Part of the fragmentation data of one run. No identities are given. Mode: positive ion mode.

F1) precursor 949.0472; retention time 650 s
**TALL (over 33%)** 663.658; 664.660
**MEDIUM (8 to 33%)** 124.125; 269.302; 285.221; 286.226; 289.265; 290.247; 522.750; 551.497; 607.580; 608.581; 663.751; 665.655
**SHORT (up to 8%)** 173.142; 268.088; 418.320; 685.649

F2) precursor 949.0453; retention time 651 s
**TALL (over 33%)** 607.577; 663.656; 664.657
**MEDIUM (8 to 33%)** 124.123; 166.148; 285.219; 289.259; 534.448; 551.493; 552.492; 606.779; 608.580; 665.671; 685.642
**SHORT (up to 8%)** 285.280; 291.322; 668.253; 946.042

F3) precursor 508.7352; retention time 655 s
**TALL (over 33%)** 508.736
**MEDIUM (8 to 33%)** 492.696
**SHORT (up to 8%)** 97.129; 109.133; 123.153; 137.171; 155.056; 181.180; 197.201; 265.086; 305.376; 441.403; 464.680; 469.475; 486.114; 491.856; 493.704; 506.679

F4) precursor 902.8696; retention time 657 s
**TALL (over 33%)** 241.210; 367.248; 463.395; 899.855; 899.877; 900.851; 902.865
**MEDIUM (8 to 33%)** 237.252; 239.276; 241.244; 349.230; 350.234; 407.370; 479.410; 480.422; 664.659; 687.640; 887.022

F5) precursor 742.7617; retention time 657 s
**TALL (over 33%)** 605.734; 739.771
**MEDIUM (8 to 33%)** 123.151; 165.051; 175.189; 184.125; 311.201; 339.239; 477.428; 601.695; 603.708; 606.742; 663.647; 680.693; 685.640; 738.770; 740.019; 742.761

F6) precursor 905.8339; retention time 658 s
**TALL (over 33%)** 124.125; 247.244; 902.865; 903.868; 905.835
**MEDIUM (8 to 33%)** 239.193; 239.272; 241.209; 242.216; 245.250; 268.087; 522.741; 527.333; 601.694; 603.718; 663.651; 685.645; 845.802

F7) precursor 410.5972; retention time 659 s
**TALL (over 33%)** 95.113; 113.093; 135.123; 140.145; 166.137; 181.142; 183.157; 184.124; 185.191; 203.204; 210.157; 219.278; 249.258; 257.278; 271.235; 281.301; 325.271; 364.351

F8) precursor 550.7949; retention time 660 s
**TALL (over 33%)** 550.796
**MEDIUM (8 to 33%)** 95.113; 101.097; 114.126; 137.134; 209.257; 251.164; 251.202; 311.385; 317.378; 492.770; 532.707; 534.697; 534.735; 547.756; 548.593; 548.640
**SHORT (up to 8%)** 110.134

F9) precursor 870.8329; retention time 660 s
**TALL (over 33%)** 184.130; 207.188; 209.169
**MEDIUM (8 to 33%)** 148.138; 150.110; 176.184; 205.171; 205.221; 206.186; 208.177; 210.183; 212.111; 213.181; 448.264; 508.732; 685.656; 867.945; 868.892

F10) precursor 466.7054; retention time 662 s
**TALL (over 33%)** 466.706
**MEDIUM (8 to 33%)** 109.138; 135.166; 149.183; 192.128; 204.249
**SHORT (up to 8%)** 95.119; 111.139; 118.128; 123.160; 156.198; 203.250; 228.217; 235.256; 299.321; 329.291; 450.676; 451.543

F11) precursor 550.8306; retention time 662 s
**TALL (over 33%)** 550.835
**MEDIUM (8 to 33%)** 81.098; 95.115; 101.109; 102.109; 107.124; 125.123; 139.122; 156.168; 230.224; 234.111; 252.154; 291.018; 291.330; 327.310; 367.367; 548.675; 548.818

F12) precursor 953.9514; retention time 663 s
**TALL (over 33%)** 166.166; 289.299; 563.471; 564.472; 619.561; 675.643; 729.610; 731.730; 732.727
**MEDIUM (8 to 33%)** 184.156; 508.803; 620.557; 663.737; 664.742; 676.644; 730.598; 785.709; 810.932

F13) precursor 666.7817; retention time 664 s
**TALL (over 33%)** 264.325; 265.328; 664.620
**MEDIUM (8 to 33%)** 282.338; 283.343; 495.376; 496.375; 551.449; 552.457; 607.519; 630.750; 631.757; 648.768
**SHORT (up to 8%)** 266.336; 292.359; 440.316; 492.438; 649.773

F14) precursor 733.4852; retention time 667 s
**TALL (over 33%)** 733.485
**MEDIUM (8 to 33%)** 184.072; 279.086; 280.088; 730.517; 731.525
**SHORT (up to 8%)** 235.093; 239.087; 251.093; 261.078; 261.155; 281.096; 297.098; 353.156; 482.520; 522.599; 523.595; 621.359

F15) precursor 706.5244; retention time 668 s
**TALL (over 33%)** 184.072; 706.522
**MEDIUM (8 to 33%)** 306.130; 323.299; 482.279; 522.600; 523.596; 551.321; 594.398; 607.390; 608.391; 663.449; 703.512
**SHORT (up to 8%)** 255.224; 288.124; 464.255; 483.282; 548.404

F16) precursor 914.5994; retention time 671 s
**TALL (over 33%)** 914.599
**MEDIUM (8 to 33%)** 198.186; 283.992; 360.184; 378.191; 382.166; 418.188; 419.186; 421.154; 438.211; 439.220; 479.216; 522.597; 549.322; 577.541; 633.440; 768.552; 854.568

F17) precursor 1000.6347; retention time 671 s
**TALL (over 33%)** 1000.628
**MEDIUM (8 to 33%)** 101.072; 102.126; 124.092; 125.128; 140.069; 207.134; 290.261; 386.198; 444.202; 464.224; 465.236; 510.556; 522.598; 523.610; 561.295; 563.309; 919.658

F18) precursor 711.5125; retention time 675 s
**TALL (over 33%)** 279.085; 297.098
**MEDIUM (8 to 33%)** 189.092; 207.103; 217.084; 237.075; 272.156; 280.092; 281.097; 284.143; 322.125; 353.159; 424.271; 465.290; 551.334; 607.380; 609.413; 708.530

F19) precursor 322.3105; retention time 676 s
**TALL (over 33%)** 322.309
**MEDIUM (8 to 33%)** 93.066; 111.060; 121.063; 126.061; 140.067; 147.047; 147.117; 149.028; 179.108; 179.137; 183.102; 200.113; 201.133; 214.112; 221.114; 278.154; 293.252

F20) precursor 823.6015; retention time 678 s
**TALL (over 33%)** 184.074; 334.164; 352.176; 374.159; 448.231; 449.234; 820.534; 821.526
**MEDIUM (8 to 33%)** 264.264; 305.109; 306.168; 323.121; 324.116; 353.174; 375.163; 392.171; 504.288; 819.527

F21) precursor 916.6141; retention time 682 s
**TALL (over 33%)** 914.594; 916.611
**MEDIUM (8 to 33%)** 145.971; 321.128; 335.220; 363.148; 374.189; 378.192; 379.192; 381.152; 482.524; 522.606; 523.599; 550.331; 577.522; 601.513; 647.453; 913.645

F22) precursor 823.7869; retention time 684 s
**TALL (over 33%)** 334.240; 352.255; 374.242; 448.335
**MEDIUM (8 to 33%)** 184.113; 185.117; 288.221; 306.238; 328.231; 332.221; 335.245; 350.234; 353.255; 390.293; 392.255; 412.294; 464.399; 477.425

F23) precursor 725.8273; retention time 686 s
**TALL (over 33%)** 101.111; 251.192; 294.249
**MEDIUM (8 to 33%)** 202.207; 205.169; 205.202; 233.172; 237.168; 250.241; 276.230; 279.199; 295.253; 297.218; 308.272; 312.273; 353.298; 627.788; 722.947

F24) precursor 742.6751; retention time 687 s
**TALL (over 33%)** 251.137; 269.151; 308.206; 605.660
**MEDIUM (8 to 33%)** 184.106; 205.120; 213.114; 233.121; 234.196; 252.141; 253.115; 253.150; 262.193; 270.154
**SHORT (up to 8%)** 234.128; 363.288; 603.644; 606.664

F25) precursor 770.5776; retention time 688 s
**TALL (over 33%)** 164.007; 251.091; 269.102; 307.083; 325.092; 381.156; 666.527; 768.559; 770.572
**MEDIUM (8 to 33%)** 120.964; 184.073; 236.098; 263.090; 308.084; 308.149; 631.573; 632.568; 667.529

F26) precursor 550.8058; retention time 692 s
**TALL (over 33%)** 550.808
**MEDIUM (8 to 33%)** 97.133; 147.129; 154.141; 195.901; 464.670; 492.704; 534.737; 547.740
**SHORT (up to 8%)** 81.100; 86.122; 101.104; 109.135; 118.123; 224.168; 247.246; 260.191; 506.734

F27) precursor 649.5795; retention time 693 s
**TALL (over 33%)** 213.114; 264.315; 647.563; 649.579
**MEDIUM (8 to 33%)** 265.320; 535.421; 589.546
**SHORT (up to 8%)** 149.087; 185.115; 214.114; 252.313; 282.332; 477.400; 536.425; 537.430; 537.510; 538.435; 590.555

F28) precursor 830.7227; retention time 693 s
**TALL (over 33%)** 184.105; 830.723
**MEDIUM (8 to 33%)** 185.110; 277.155; 295.168; 334.226; 335.227; 337.188; 355.200; 522.687; 828.708
**SHORT (up to 8%)** 289.214; 296.172; 352.234; 649.568; 747.629; 826.738; 828.994

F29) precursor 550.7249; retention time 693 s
**TALL (over 33%)** 550.728
**MEDIUM (8 to 33%)** 53.936; 95.103; 97.116; 101.091; 107.102; 123.143; 142.183; 265.324; 284.345; 310.368; 311.352; 361.166; 521.362; 534.657; 536.667; 548.283; 548.436

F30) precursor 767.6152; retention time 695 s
**TALL (over 33%)** 164.008; 184.073; 251.093; 269.102; 307.082; 308.153; 325.090
**MEDIUM (8 to 33%)** 261.076; 263.094; 279.090; 313.198; 381.156; 381.236; 627.536; 666.524; 763.478; 764.712; 767.616

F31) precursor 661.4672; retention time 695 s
**TALL (over 33%)** 477.315; 478.321; 521.447; 658.600; 659.604; 661.469
**MEDIUM (8 to 33%)** 97.100; 128.069; 151.111; 222.086; 228.206; 251.255; 261.944; 288.235; 292.301; 479.331; 482.533; 549.342

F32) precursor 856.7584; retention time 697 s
**TALL (over 33%)** 132.122; 269.148; 334.216; 351.167
**MEDIUM (8 to 33%)** 272.169; 283.068; 292.350; 305.148; 352.235; 370.245; 381.289; 392.268; 394.251; 425.251; 579.627; 676.768; 694.768; 853.830

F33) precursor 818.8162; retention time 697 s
**TALL (over 33%)** 184.104
**MEDIUM (8 to 33%)** 269.148; 389.273; 638.715; 656.732; 815.956
**SHORT (up to 8%)** 185.107; 251.132; 282.326; 364.241; 522.738; 536.682; 818.824

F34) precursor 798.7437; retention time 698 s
**TALL (over 33%)** 184.104
**MEDIUM (8 to 33%)** 120.983; 157.150; 185.110; 197.046; 296.083; 307.137; 325.150; 393.324; 510.655; 522.685; 523.693; 600.746; 657.697; 659.694; 660.694; 697.726; 796.753

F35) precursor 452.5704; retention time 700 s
**TALL (over 33%)** 228.276; 256.314
**MEDIUM (8 to 33%)** 107.066; 107.105; 141.117; 163.177; 172.126; 202.258; 231.293; 275.181; 278.691; 309.378; 312.390; 316.323; 372.338; 377.454; 398.360; 405.250

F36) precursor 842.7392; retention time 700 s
**TALL (over 33%)** 842.738
**MEDIUM (8 to 33%)** 124.109; 184.108; 269.153; 309.193; 346.232; 347.238; 364.243; 365.248; 840.814
**SHORT (up to 8%)** 125.115; 208.036; 251.139; 308.212; 351.173; 664.753; 666.758; 682.771

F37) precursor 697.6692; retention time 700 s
**TALL (over 33%)** 225.119; 264.319; 307.173; 694.762; 695.763
**MEDIUM (8 to 33%)** 119.105; 199.185; 207.170; 215.158; 268.244; 283.321; 325.350; 325.378; 331.217; 375.271; 570.521; 658.745; 695.812

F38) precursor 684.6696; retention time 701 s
**TALL (over 33%)** 225.119
**MEDIUM (8 to 33%)** 121.121; 125.123; 151.104; 166.130; 179.106; 226.126; 257.154; 264.318; 265.327; 282.342; 337.254; 338.263; 348.370; 356.277; 431.425; 644.758; 682.762

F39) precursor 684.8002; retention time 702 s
**TALL (over 33%)** 197.154; 225.160
**MEDIUM (8 to 33%)** 105.112; 110.115; 123.089; 148.142; 155.129; 163.149; 211.140; 211.906; 226.170; 243.183; 307.317; 428.504; 467.511; 568.445; 682.807; 683.013

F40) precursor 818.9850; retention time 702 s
**TALL (over 33%)** 184.143
**MEDIUM (8 to 33%)** 185.144; 346.293; 389.353; 638.851; 639.856; 657.876
**SHORT (up to 8%)** 101.108; 178.192; 251.185; 308.275; 522.799; 536.775; 620.826

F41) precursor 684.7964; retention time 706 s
**TALL (over 33%)** 225.159
**MEDIUM (8 to 33%)** 179.138; 189.125; 207.146; 225.192; 226.164; 243.179; 355.344; 619.764; 684.796
**SHORT (up to 8%)** 135.128; 244.182; 245.183; 264.225; 397.485; 467.505; 493.572; 547.757

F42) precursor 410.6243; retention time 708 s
**TALL (over 33%)** 98.128; 101.107; 109.139; 112.068; 121.071; 148.177; 158.817; 189.201; 199.180; 235.164; 235.292; 301.323; 337.404; 355.817; 359.430; 364.431; 372.161; 397.232

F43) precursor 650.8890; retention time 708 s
**TALL (over 33%)** 264.222
**MEDIUM (8 to 33%)** 163.174; 190.192; 192.210; 221.187; 236.212; 262.206; 280.222; 282.240; 632.864
**SHORT (up to 8%)** 162.185; 244.187; 263.207; 265.227; 466.714; 633.865; 648.702; 648.870

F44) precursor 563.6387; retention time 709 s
**TALL (over 33%)** 520.775; 522.750; 563.640
**MEDIUM (8 to 33%)** 100.109; 101.106; 113.110; 125.132; 147.139; 176.141; 238.119; 244.232; 306.358; 339.304; 452.672; 510.761; 521.788; 523.756; 561.792

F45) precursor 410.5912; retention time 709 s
**TALL (over 33%)** 79.083; 84.107; 101.086; 101.106; 124.134; 132.152; 149.196; 200.220; 203.026; 225.166; 227.754; 244.247; 259.304; 276.229; 308.262; 340.259; 393.445; 395.364

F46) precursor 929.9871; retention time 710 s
**TALL (over 33%)** 482.713; 522.787; 599.737; 661.713; 929.993
**MEDIUM (8 to 33%)** 184.139; 225.160; 291.242; 306.108; 420.322; 467.517; 575.653; 600.718; 658.745; 662.726; 850.981; 880.069; 925.952

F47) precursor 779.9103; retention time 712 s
**TALL (over 33%)** 147.038; 184.142; 320.272; 598.720; 779.913
**MEDIUM (8 to 33%)** 121.012; 264.229; 302.254; 321.273; 355.361; 450.460; 452.651; 483.708; 536.788; 597.712; 661.862; 721.741; 776.938

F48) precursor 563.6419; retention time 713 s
**TALL (over 33%)** 522.778; 563.642
**MEDIUM (8 to 33%)** 81.102; 103.075; 109.114; 149.080; 171.122; 451.486; 452.476; 452.654; 510.755; 523.763; 530.742; 543.701; 546.584; 548.755; 561.649; 561.791

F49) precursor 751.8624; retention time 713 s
**TALL (over 33%)** 320.268
**MEDIUM (8 to 33%)** 302.251; 321.272; 338.290; 450.454
**SHORT (up to 8%)** 256.228; 274.247; 275.248; 292.263; 303.260; 606.776; 607.786; 689.768; 747.779; 748.808; 749.804

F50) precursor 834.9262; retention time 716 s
**TALL (over 33%)** 101.107; 184.141; 346.293; 364.311
**MEDIUM (8 to 33%)** 185.150; 231.206; 342.765; 347.290; 382.399; 406.336; 522.788; 603.755; 648.685; 761.889; 774.867; 831.889; 831.942; 831.980

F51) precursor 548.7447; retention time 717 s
**TALL (over 33%)** 97.114; 97.128; 101.107; 124.149; 125.114; 136.177; 149.081; 152.087; 157.170; 166.161; 207.190; 282.185; 492.750; 530.552; 534.912; 545.766; 546.775
**MEDIUM (8 to 33%)** 125.141

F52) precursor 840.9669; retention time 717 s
**TALL (over 33%)** 101.110; 184.142; 305.261; 346.295; 364.311; 365.314; 406.338; 435.444; 519.496; 519.543; 522.794; 644.874; 645.880; 662.888; 761.892; 825.002; 840.971
**MEDIUM (8 to 33%)** 632.866

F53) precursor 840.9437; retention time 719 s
**TALL (over 33%)** 184.136; 346.285; 364.299; 644.858; 662.863; 761.862; 840.946
**MEDIUM (8 to 33%)** 328.264; 347.287; 365.310; 406.324; 435.437; 522.777; 607.640; 645.853; 646.866; 663.893; 782.813

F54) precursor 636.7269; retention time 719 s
**TALL (over 33%)** 264.309
**MEDIUM (8 to 33%)** 225.107; 250.295; 252.308; 265.310; 282.323; 619.717; 634.810
**SHORT (up to 8%)** 132.123; 207.098; 262.149; 311.363; 354.428; 452.555; 520.655; 588.705; 600.698; 618.706

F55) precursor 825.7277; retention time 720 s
**TALL (over 33%)** 184.100; 320.199; 323.337; 345.264; 388.306; 825.724
**MEDIUM (8 to 33%)** 101.084; 228.171; 350.327; 352.174; 372.251; 385.246; 389.268; 562.505; 761.722; 766.686; 823.794; 823.932

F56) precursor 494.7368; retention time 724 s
**TALL (over 33%)** 494.736
**SHORT (up to 8%)** 97.066; 97.134; 107.142; 121.140; 124.136; 148.141; 243.814; 267.065; 289.240; 304.063; 448.530; 461.490; 466.166; 478.705; 479.695; 491.466; 492.726

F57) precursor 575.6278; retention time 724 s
**TALL (over 33%)** 575.627
**MEDIUM (8 to 33%)** 117.132; 177.197; 189.229; 207.243; 271.284; 351.297; 405.443; 463.462; 464.470; 502.466; 536.757; 572.680; 572.783; 573.627; 573.689; 573.765; 573.825

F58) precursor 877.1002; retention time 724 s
**TALL (over 33%)** 575.699; 577.718; 578.720; 603.741; 604.742
**MEDIUM (8 to 33%)** 263.319; 462.373; 466.695; 522.775; 576.703; 579.738; 580.727; 601.725; 602.726; 619.742; 623.729; 661.722; 704.693

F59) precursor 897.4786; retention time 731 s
**TALL (over 33%)** 415.177; 563.229; 564.227; 619.291; 675.356
**MEDIUM (8 to 33%)** 163.110; 249.120; 291.322; 351.107; 563.285; 565.237; 575.437; 620.285; 621.324; 676.352; 730.321; 894.726; 895.730

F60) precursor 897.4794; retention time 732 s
**TALL (over 33%)** 563.227; 619.297
**MEDIUM (8 to 33%)** 190.108; 234.233; 351.115; 562.979; 564.232; 564.270; 565.241; 575.429; 580.542; 601.523; 603.535; 675.353; 676.348; 677.346; 729.288; 895.738

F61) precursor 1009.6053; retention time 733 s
**TALL (over 33%)** 563.228; 564.233; 619.287; 620.299; 675.355; 731.418
**MEDIUM (8 to 33%)** 527.316; 536.508; 549.431; 563.295; 575.430; 620.351; 676.352; 729.291; 732.419; 785.361; 824.415; 1001.939

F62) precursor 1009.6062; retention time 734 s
**TALL (over 33%)** 563.226; 619.287; 675.351; 676.365; 729.283; 731.416
**MEDIUM (8 to 33%)** 153.074; 203.128; 415.169; 471.244; 564.232; 620.293; 621.299; 711.278; 730.292; 732.422; 785.365; 856.704

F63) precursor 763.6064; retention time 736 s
**TALL (over 33%)** 184.073
**MEDIUM (8 to 33%)** 185.076
**SHORT (up to 8%)** 79.053; 104.109; 186.077; 522.591; 603.626; 623.509; 759.586; 760.574

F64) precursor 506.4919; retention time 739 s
**TALL (over 33%)** 112.093; 121.102; 123.115; 124.089; 156.114; 249.151; 250.250; 254.281; 282.278; 282.319; 284.287; 309.322; 328.262; 347.172; 447.420; 448.301; 465.409; 504.536

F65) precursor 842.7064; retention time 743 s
**TALL (over 33%)** 184.073; 264.268; 265.273; 633.645; 644.637; 645.630; 646.641; 662.646; 663.650; 824.701; 825.705
**MEDIUM (8 to 33%)** 205.119; 266.281; 278.288; 282.280; 398.399; 632.636; 648.669

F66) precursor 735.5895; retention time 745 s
**TALL (over 33%)** 391.260; 409.272; 521.403; 522.399; 735.584
**MEDIUM (8 to 33%)** 119.092; 184.081; 251.145; 279.135; 392.259; 523.603; 524.630; 590.571; 623.467; 651.534; 674.600; 677.487; 733.826

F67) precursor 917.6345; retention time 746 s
**TALL (over 33%)** 522.596; 917.636
**MEDIUM (8 to 33%)** 273.141; 311.113; 314.301; 320.292; 351.112; 425.187; 466.538; 523.604; 576.492; 577.512; 578.517; 601.527; 617.511; 641.508; 914.675; 915.608

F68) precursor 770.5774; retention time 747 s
**TALL (over 33%)** 164.008; 184.072; 267.086; 307.083; 325.092; 381.155; 437.213; 627.539; 628.543
**MEDIUM (8 to 33%)** 203.177; 235.099; 263.091; 265.069; 279.083; 283.084; 335.147; 341.155; 341.304

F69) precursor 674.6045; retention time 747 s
**TALL (over 33%)** 672.629; 674.610
**MEDIUM (8 to 33%)** 84.085; 124.085; 172.122; 183.137; 252.273; 255.234; 264.267; 290.163; 321.203; 405.321; 410.375; 420.410; 470.415; 505.409; 594.503; 671.631

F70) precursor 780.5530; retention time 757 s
**TALL (over 33%)** 184.074; 776.527; 777.547; 778.550; 780.547
**MEDIUM (8 to 33%)** 146.980; 185.068; 230.116; 267.095; 285.096; 342.304; 391.280; 485.344; 510.563; 575.502; 598.493; 721.471; 778.613

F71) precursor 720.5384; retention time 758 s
**TALL (over 33%)** 184.071; 608.415; 720.539
**MEDIUM (8 to 33%)** 482.526; 496.291; 609.418; 718.810
**SHORT (up to 8%)** 89.996; 160.132; 183.200; 278.136; 436.269; 497.297; 548.391; 605.551; 610.421; 717.511; 718.699

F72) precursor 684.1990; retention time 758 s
**TALL (over 33%)** 124.084; 149.043; 239.092; 299.059; 341.017; 355.073; 359.026; 429.090; 430.090
**MEDIUM (8 to 33%)** 221.083; 240.092; 285.004; 342.019; 356.071; 357.069; 360.027; 418.997; 489.052

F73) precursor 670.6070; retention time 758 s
**TALL (over 33%)** 162.050; 325.272; 667.404; 670.604
**MEDIUM (8 to 33%)** 102.072; 111.114; 203.195; 207.133; 211.094; 229.217; 250.255; 389.328; 401.267; 539.575; 586.482; 626.422; 628.593; 655.254

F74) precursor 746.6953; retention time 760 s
**TALL (over 33%)** 184.102; 605.653; 606.653
**MEDIUM (8 to 33%)** 99.096; 109.120; 184.132; 300.291; 302.189; 308.348; 317.239; 341.360; 347.324; 526.080; 536.697; 607.656; 675.733; 676.758; 700.591

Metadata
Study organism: Pseudomonas aeruginosa group
Instrument: maXis
Material: sputum culture in artificial CF medium
Setting: pH 5.5
Project: WinCF pH Experiments
